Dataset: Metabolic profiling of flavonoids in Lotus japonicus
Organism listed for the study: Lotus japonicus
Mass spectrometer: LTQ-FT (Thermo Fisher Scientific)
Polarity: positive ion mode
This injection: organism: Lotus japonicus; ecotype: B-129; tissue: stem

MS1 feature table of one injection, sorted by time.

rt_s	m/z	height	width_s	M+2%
1362	811.337	1.4e5	15	-
1362	816.835	9.0e4	15	-
1362	567.218	8.3e4	20	-
1362	545.224	6.7e4	14	-
1362	272.618	4.1e4	15	-
1362	540.268	4.1e4	5	-
1362	941.398	3.2e4	13	-
1362	391.286	2.8e4	153	-
1362	1065.481	2.7e4	13	-
1362	684.754	2.4e4	15	-
1362	679.777	2.3e4	10	-
1363	934.918	1.2e5	14	-
1363	1064.980	5.4e4	11	-
1363	935.419	5.0e4	13	-
1363	523.276	4.3e4	11	-
1363	383.220	3.6e4	12	-
1363	554.198	2.2e4	5	-
1363	816.369	2.1e4	7	-
1364	303.157	1.3e5	5	-
1364	828.343	6.9e4	16	-
1364	325.139	6.5e4	9	-
1364	680.270	5.0e4	15	-
1364	945.898	4.5e4	14	-
1364	675.798	3.0e4	11	-
1364	336.397	2.7e4	15	-
1364	796.356	2.5e4	16	-
1364	336.646	2.1e4	14	-
1365	811.839	1.1e5	14	-
1365	941.899	4.5e4	13	-
1365	336.395	3.3e4	14	-
1365	870.410	3.2e4	20	-
1366	307.188	1.1e5	8	-
1366	261.625	1.1e5	13	-
1366	817.334	9.0e4	14	-
1366	543.230	8.3e4	15	-
1366	682.278	3.2e4	15	-
1366	549.215	3.1e4	12	-
1366	534.238	2.5e4	14	-
1367	804.856	6.7e4	15	-
1367	270.141	3.2e4	14	-
1367	829.347	3.0e4	9	-
1367	561.210	2.9e4	15	-
1367	815.868	2.9e4	14	-
1367	1076.462	2.7e4	6	-
1367	948.398	2.5e4	12	-
1367	587.224	2.2e4	19	-
1367	300.086	6.0e4	8	-
1367	524.240	4.6e4	9	-
1367	401.677	2.3e4	14	-
1368	325.139	6.8e4	5	-
1368	810.834	5.2e4	15	-
1368	1064.478	4.7e4	13	-
1368	664.800	4.4e4	17	-
1368	551.217	4.0e4	7	-
1368	512.212	3.0e4	15	-
1368	555.217	2.5e4	16	-
1368	946.430	2.4e4	14	-
1368	524.234	2.4e4	10	-
1368	334.188	2.3e4	15	-
1368	796.858	2.1e4	4	-
1369	555.710	1.2e5	17	-
1369	817.835	4.9e4	15	-
1369	658.755	2.6e4	18	-
1369	947.898	2.5e4	15	-
1370	576.165	7.0e4	22	-
1370	568.206	4.3e4	10	-
1370	517.167	3.9e4	13	-
1370	672.771	3.7e4	5	-
1370	262.126	3.0e4	4	-
1370	272.620	3.0e4	8	-
1372	307.083	6.9e4	10	-
1372	338.146	3.8e4	8	-
1372	730.268	3.6e4	8	-
1373	722.281	7.6e4	7	-
1373	464.179	2.6e4	6	-
1373	734.265	2.4e4	5	-
1373	378.136	2.2e4	5	-
1373	864.827	2.1e4	5	-
1374	610.287	1.4e5	289	-
1374	685.307	1.3e5	9	-
1374	639.265	1.1e5	8	-
1374	852.844	5.8e4	7	-
1374	983.407	2.5e4	5	-
1374	753.816	2.4e4	6	-
1375	591.719	9.6e4	9	-
1375	738.250	6.7e4	7	-
1375	281.103	3.8e4	10	-
1375	599.705	3.3e4	8	-
1375	702.334	2.7e4	11	-
1376	707.289	4.8e4	9	-
1376	784.293	3.0e4	6	-
1376	641.211	2.3e4	6	-
1377	806.275	4.2e4	8	-
1377	814.994	4.0e4	8	-
1377	816.990	4.0e4	7	-
1377	370.297	3.0e4	53	-
1377	801.320	2.7e4	7	-
1378	441.210	1.1e5	11	-
1378	325.114	3.6e4	22	-
1378	461.157	2.6e4	7	-
